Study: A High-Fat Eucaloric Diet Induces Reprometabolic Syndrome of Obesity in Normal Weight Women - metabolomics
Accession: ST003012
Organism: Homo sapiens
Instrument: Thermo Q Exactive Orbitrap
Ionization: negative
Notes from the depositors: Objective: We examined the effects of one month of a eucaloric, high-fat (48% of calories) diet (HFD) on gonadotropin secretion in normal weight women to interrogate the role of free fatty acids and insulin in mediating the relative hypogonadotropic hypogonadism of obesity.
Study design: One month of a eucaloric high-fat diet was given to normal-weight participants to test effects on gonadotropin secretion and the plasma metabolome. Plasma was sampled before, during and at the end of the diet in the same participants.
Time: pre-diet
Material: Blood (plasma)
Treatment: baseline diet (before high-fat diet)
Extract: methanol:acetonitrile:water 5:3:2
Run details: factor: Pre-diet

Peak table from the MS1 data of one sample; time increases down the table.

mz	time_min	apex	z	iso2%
247.023	0.64	1.7e5	-	-
213.049	0.64	1.5e5	-	-
300.076	0.64	1.5e5	-	-
241.999	0.64	7.6e4	-	-
125.006	0.64	7.1e4	-	-
168.066	0.64	6.8e4	-	-
159.077	0.64	6.1e4	-	-
274.141	0.64	4.6e4	-	-
230.992	0.64	4.6e4	-	-
146.035	0.64	3.5e4	-	-
116.053	0.64	2.9e4	-	-
430.063	0.64	2.5e4	-	-
175.024	0.64	3.7e5	-	-
278.982	0.64	3.6e5	1	-
117.018	0.64	3.4e5	-	-
125.023	0.64	2.9e5	-	-
95.012	0.64	2.8e5	-	-
193.035	0.64	2.3e5	-	-
141.018	0.64	1.7e5	-	-
237.061	0.64	1.6e5	-	-
99.007	0.64	1.5e5	-	-
83.012	0.64	1.5e5	-	-
357.104	0.64	1.4e5	-	-
299.098	0.64	1.4e5	-	-
304.000	0.64	1.2e5	-	-
307.115	0.64	1.2e5	-	-
766.836	0.64	1.1e5	2	-
341.109	0.64	1.1e5	-	-
310.115	0.64	1.1e5	-	-
510.888	0.64	1.1e5	3	-
218.067	0.64	1.0e5	-	-
201.038	0.64	1.0e5	-	-
222.062	0.64	9.0e4	-	-
347.108	0.64	8.9e4	-	-
164.895	0.64	8.0e4	-	-
316.117	0.64	7.8e4	-	-
254.044	0.64	7.4e4	-	-
271.067	0.64	7.2e4	-	-
302.101	0.64	6.9e4	-	-
344.075	0.64	6.8e4	-	-
226.057	0.64	6.4e4	-	-
355.136	0.64	6.3e4	-	-
97.028	0.64	6.3e4	-	-
99.044	0.64	6.1e4	-	-
434.107	0.64	5.4e4	-	-
265.021	0.64	5.2e4	-	-
395.096	0.64	4.7e4	-	-
156.027	0.64	4.4e4	-	-
253.057	0.64	4.3e4	-	-
116.045	0.64	4.2e4	-	-
487.179	0.64	4.1e4	-	-
387.115	0.64	4.0e4	-	-
139.000	0.64	3.9e4	-	-
170.043	0.64	3.4e4	-	-
275.018	0.64	3.4e4	-	-
282.083	0.64	3.4e4	-	-
287.086	0.64	3.3e4	-	-
186.038	0.64	3.2e4	-	-
102.055	0.65	3.7e5	-	-
178.050	0.65	3.1e5	-	-
282.120	0.65	1.1e5	-	-
381.102	0.65	9.6e4	-	-
151.060	0.65	8.9e4	-	-
171.077	0.65	7.2e4	-	-
321.081	0.65	5.4e4	-	-
488.035	0.65	5.1e4	-	-
157.036	0.65	4.6e4	-	-
296.992	0.65	3.4e4	-	-
200.053	0.65	3.6e4	-	-
242.052	0.65	3.6e4	-	-
247.044	0.65	3.0e4	-	-
220.119	0.66	3.6e5	1	-
306.167	0.66	1.2e5	-	-
340.161	0.66	1.1e5	-	-
366.109	0.66	7.7e4	-	-
261.059	0.66	7.5e4	-	-
176.092	0.66	4.6e4	-	-
162.076	0.66	3.4e4	-	-
199.037	0.66	1.9e5	-	-
196.074	0.66	1.1e5	-	-
142.050	0.66	9.1e4	-	-
222.098	0.66	7.4e4	-	-
109.028	0.66	2.9e4	-	-
151.025	0.67	1.7e5	-	-
159.893	0.67	1.2e5	-	-
137.023	0.67	1.1e5	-	-
125.017	0.67	1.1e5	-	-
134.027	0.67	1.1e5	-	-
140.009	0.67	7.6e4	-	-
145.086	0.67	7.0e4	-	-
182.045	0.67	5.3e4	-	-
161.038	0.67	4.2e4	-	-
155.070	0.67	3.6e4	-	-
144.065	0.67	3.6e4	-	-
156.064	0.67	3.4e4	-	-
153.030	0.67	3.3e4	-	-
159.102	0.68	1.5e5	-	-
157.086	0.68	1.2e5	-	-
171.102	0.68	1.1e5	-	-
184.058	0.68	1.0e5	-	-
202.048	0.68	8.9e4	-	-
334.126	0.68	5.9e4	-	-
169.086	0.68	3.7e4	-	-
171.946	0.68	3.0e4	-	-
164.038	0.68	2.6e4	-	-
115.075	0.68	3.2e5	1	-
130.943	0.68	1.9e5	-	-
346.011	0.68	1.7e5	-	-
100.932	0.68	1.6e5	-	-
283.994	0.68	1.5e5	-	-
331.995	0.68	1.1e5	-	-
142.995	0.68	5.1e4	-	-
93.000	0.68	4.2e4	-	-
156.022	0.68	3.6e4	-	-
205.052	0.68	3.4e4	-	-
162.066	0.68	3.3e4	-	-
313.053	0.68	3.1e4	-	-
509.094	0.68	2.8e4	-	-
125.071	0.68	2.7e4	-	-
153.066	0.68	2.6e4	-	-
131.943	0.68	2.6e4	-	-
321.004	0.68	2.2e4	-	-
155.058	0.68	2.2e4	-	-
463.094	0.68	2.2e4	-	-
381.978	0.69	1.7e5	1	-
143.915	0.69	1.7e5	-	-
321.966	0.69	1.2e5	-	-
153.016	0.69	1.2e5	-	-
134.046	0.69	9.7e4	-	-
116.971	0.69	9.1e4	-	-
285.002	0.69	8.6e4	-	-
171.047	0.69	7.2e4	-	-
283.030	0.69	7.0e4	-	-
160.935	0.69	5.5e4	-	-
237.015	0.69	3.8e4	-	-
154.927	0.69	3.6e4	-	-
118.968	0.69	3.5e4	-	-
128.971	0.69	2.8e4	-	-
546.041	0.69	2.6e4	-	-
141.003	0.69	2.6e4	-	-
403.926	0.69	2.5e4	-	-
441.059	0.69	2.4e4	-	-
144.915	0.69	2.3e4	-	-
118.898	0.69	2.3e4	-	-
134.896	0.69	2.2e4	-	-
142.019	0.69	1.9e4	-	-
108.995	0.69	3.2e5	-	-
99.005	0.69	9.4e4	-	-
92.927	0.69	6.4e4	-	-
160.061	0.69	4.9e4	-	-
111.007	0.69	4.4e4	-	-
129.066	0.69	3.8e4	-	-
121.030	0.69	3.4e4	-	-
124.039	0.69	2.7e4	-	-
135.055	0.69	2.7e4	-	-
99.055	0.69	2.5e4	-	-
174.886	0.69	2.4e4	-	-
138.986	0.69	2.4e4	-	-
96.055	0.69	2.2e4	-	-
236.971	0.69	1.8e4	-	-
255.233	0.69	1.7e4	-	-
244.998	0.69	1.7e4	-	-
109.995	0.71	1.6e4	-	-
144.998	0.71	1.3e4	-	-
403.960	0.72	1.9e4	-	-
369.983	0.72	1.3e4	-	-
330.919	0.72	1.2e4	-	-
148.988	0.73	5.4e4	-	-
186.973	0.73	3.8e4	-	-
198.954	0.73	3.1e4	-	-
325.982	0.73	2.6e4	-	-
118.950	0.73	1.9e4	-	-
316.890	0.73	1.6e4	-	-
88.976	0.73	1.4e4	-	-
154.918	0.73	1.1e4	-	-
276.932	0.73	1.0e4	-	-
74.960	0.74	4.7e4	-	-
197.054	0.74	3.7e4	-	-
212.020	0.74	3.6e4	-	-
76.957	0.74	2.0e4	-	-
383.988	0.74	1.8e4	-	-
210.921	0.74	1.7e4	-	-
127.977	0.74	1.3e4	-	-
217.854	0.74	1.3e4	-	-
213.879	0.74	1.2e4	-	-
404.968	0.74	1.1e4	-	-
182.988	0.74	1.0e4	-	-
187.010	0.74	2.5e4	-	-
96.976	0.75	1.1e5	-	-
176.043	0.75	8.8e4	-	-
216.853	0.75	5.4e4	-	-
196.902	0.75	3.8e4	-	-
152.970	0.75	2.3e4	-	-
222.976	0.75	2.1e4	-	-
134.959	0.75	1.8e4	-	-
202.987	0.75	1.4e4	-	-
214.939	0.75	1.4e4	-	-
196.910	0.75	1.3e4	-	-
110.071	0.75	1.1e4	-	-
175.027	0.75	1.1e4	-	-
